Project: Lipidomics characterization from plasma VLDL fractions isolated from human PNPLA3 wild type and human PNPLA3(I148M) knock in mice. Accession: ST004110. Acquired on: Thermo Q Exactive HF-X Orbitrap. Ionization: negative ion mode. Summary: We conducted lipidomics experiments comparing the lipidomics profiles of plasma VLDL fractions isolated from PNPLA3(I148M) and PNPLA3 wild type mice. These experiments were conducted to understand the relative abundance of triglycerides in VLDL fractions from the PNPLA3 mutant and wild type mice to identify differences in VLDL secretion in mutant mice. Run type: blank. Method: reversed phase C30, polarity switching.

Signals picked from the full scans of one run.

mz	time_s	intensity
638.8134	978	7.9e4
249.9639	979	2.0e5
248.8267	979	1.2e5
287.0992	979	1.1e5
262.9898	979	9.9e4
576.8831	979	6.8e4
267.0681	980	1.2e5
1766.9479	980	1.1e5
224.8989	980	1.5e5
287.0697	980	8.5e4
413.0904	981	6.8e4
371.1685	981	6.5e4
203.0601	982	1.4e5
339.9047	982	8.5e4
758.9425	982	7.2e4
737.5791	982	6.4e4
248.9367	983	1.6e5
469.4269	984	6.0e4
246.9777	985	8.6e4
458.8950	985	7.3e4
249.2136	986	1.4e5
510.4974	986	9.9e4
743.5964	986	8.1e4
590.8979	986	6.5e4
224.8954	987	1.6e5
414.1250	987	8.7e4
569.5147	987	6.4e4
553.5025	988	6.6e4
534.9314	988	6.5e4
249.1182	988	1.2e5
245.9892	988	8.5e4
772.9592	988	8.4e4
556.8721	988	8.1e4
249.9636	989	1.5e5
238.0079	989	9.4e4
290.1196	989	8.5e4
616.8707	990	9.8e4
623.5993	990	7.0e4
248.8306	991	1.3e5
357.1168	992	9.8e4
